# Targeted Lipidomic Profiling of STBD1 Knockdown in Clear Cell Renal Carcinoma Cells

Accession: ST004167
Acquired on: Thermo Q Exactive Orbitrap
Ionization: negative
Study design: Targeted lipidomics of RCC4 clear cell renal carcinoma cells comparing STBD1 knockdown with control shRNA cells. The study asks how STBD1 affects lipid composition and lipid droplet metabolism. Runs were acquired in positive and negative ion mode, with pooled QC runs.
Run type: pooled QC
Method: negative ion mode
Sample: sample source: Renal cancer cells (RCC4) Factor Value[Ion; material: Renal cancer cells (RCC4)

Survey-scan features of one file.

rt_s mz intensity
672 982.597 1.9e4
672 203.941 1.9e4
672 213.015 1.9e4
672 982.539 1.8e4
672 507.876 1.6e4
672 766.709 1.6e4
674 820.549 1.1e5
674 1536.914 5.4e4
674 910.655 4.4e4
674 638.574 3.8e4
674 914.612 3.5e4
674 905.662 2.9e4
675 1220.750 1.8e5
675 1142.735 1.3e5
675 872.639 1.1e5
675 896.644 1.0e5
675 884.600 7.5e4
675 916.619 4.9e4
675 888.535 4.9e4
675 864.575 4.2e4
675 1289.740 3.7e4
675 699.590 3.0e4
675 936.670 2.0e4
675 226.966 1.7e4
675 444.892 1.7e4
677 794.618 1.9e5
677 870.629 1.5e5
677 682.600 8.5e4
677 894.660 6.6e4
677 672.571 5.2e4
677 1334.839 5.0e4
677 952.586 3.7e4
677 656.584 2.3e4
677 1020.573 1.7e4
679 940.567 1.4e5
679 1008.554 7.3e4
679 945.644 6.3e4
679 862.551 4.5e4
679 930.538 3.4e4
679 1076.542 3.4e4
679 210.949 2.8e4
679 646.857 2.7e4
679 766.577 2.7e4
679 254.927 1.5e4
680 712.611 1.6e5
680 702.581 1.0e5
680 820.588 5.8e4
680 729.600 2.8e4
680 215.868 2.6e4
680 666.605 2.6e4
680 243.953 1.9e4
680 315.834 1.9e4
680 572.853 1.9e4
680 376.904 1.8e4
680 512.167 1.8e4
680 207.836 1.7e4
680 1145.533 1.6e4
682 860.600 1.9e5
682 624.558 1.1e5
682 928.587 1.0e5
682 614.529 9.2e4
682 996.575 5.9e4
682 219.845 5.3e4
682 1480.927 4.7e4
682 850.571 4.3e4
682 221.842 3.6e4
682 641.549 3.2e4
682 918.558 3.1e4
682 986.549 2.2e4
682 265.851 1.9e4
682 306.938 1.9e4
682 279.857 1.8e4
682 732.593 1.7e4
682 231.917 1.7e4
682 367.907 1.6e4
682 432.865 1.6e4
684 780.593 1.5e5
684 908.645 1.2e5
684 857.645 6.5e4
684 612.558 6.1e4
684 1064.563 3.3e4
684 1012.560 3.0e4
684 848.579 2.4e4
684 1132.551 2.0e4
684 443.866 1.6e4
684 1122.524 1.6e4
685 862.655 1.4e5
685 954.601 1.2e5
685 1180.785 9.0e4
685 838.519 7.4e4
685 940.671 6.8e4
685 1022.590 6.7e4
685 876.586 5.4e4
685 1168.750 5.3e4
685 826.560 4.4e4
685 758.607 3.7e4
685 654.567 3.6e4
685 1090.578 3.0e4
685 922.661 2.7e4
685 920.561 2.4e4
685 1158.564 2.1e4
685 760.504 2.0e4
685 222.878 1.9e4
685 227.165 1.8e4
685 205.839 1.6e4
687 784.587 1.6e5
687 846.671 1.4e5
687 770.532 1.2e5
687 829.607 5.0e4
687 944.574 3.4e4
687 962.686 2.2e4
687 1080.546 1.7e4
689 796.586 1.7e5
689 854.673 1.5e5
689 676.589 6.8e4
689 686.595 4.4e4
689 1277.846 3.9e4
689 838.638 3.1e4
689 1016.578 2.1e4
689 277.145 1.5e4
690 844.644 1.6e5
690 1033.716 1.4e5
690 1074.684 1.2e5
690 1700.287 9.2e4
690 1220.687 9.0e4
690 822.602 7.1e4
690 926.506 6.6e4
690 1062.480 4.6e4
690 1458.127 4.3e4
690 910.528 3.9e4
690 1142.671 3.9e4
690 828.488 3.6e4
690 1480.110 3.6e4
690 942.581 3.3e4
690 1288.675 2.8e4
690 790.558 2.3e4
690 491.360 2.3e4
690 865.578 2.1e4
690 489.278 1.8e4
690 1068.860 1.8e4
690 912.632 1.7e4
690 229.108 1.7e4
690 266.152 1.7e4
692 778.577 1.4e5
692 1000.509 1.4e5
692 854.507 1.1e5
692 813.540 9.5e4
692 922.494 8.2e4
692 1068.496 8.0e4
692 858.518 7.0e4
692 728.493 6.6e4
692 994.493 4.8e4
692 866.674 4.4e4
692 845.679 4.2e4
692 881.526 4.0e4
692 990.482 4.0e4
692 875.598 3.9e4
692 1058.468 3.5e4
692 1130.469 3.5e4
692 848.513 3.0e4
692 846.563 2.5e4
692 987.475 2.3e4
692 791.560 2.3e4
692 299.223 2.1e4
692 249.175 2.1e4
692 1184.638 2.0e4
692 978.514 2.0e4
692 335.891 1.9e4
693 944.704 1.5e5
693 1126.684 1.0e5
693 1048.668 5.6e4
693 1136.485 4.8e4
693 250.981 2.2e4
693 295.182 1.9e4
693 1126.457 1.8e4
693 233.930 1.7e4
695 656.516 1.3e5
695 1170.766 7.1e4
695 908.524 2.6e4
695 680.578 2.2e4
695 309.171 1.6e4
697 772.548 1.3e5
697 1248.782 1.1e5
697 647.484 6.2e4
697 840.535 5.3e4
697 1042.742 3.3e4
697 1197.612 3.3e4
697 674.503 3.1e4
697 1123.609 3.1e4
697 960.594 2.4e4
697 275.880 2.0e4
697 909.644 2.0e4
697 231.871 1.8e4
697 285.909 1.8e4
697 976.510 1.7e4
697 762.520 1.5e4
698 1061.638 1.3e5
698 847.649 1.2e5
698 797.653 8.2e4
698 915.635 7.9e4
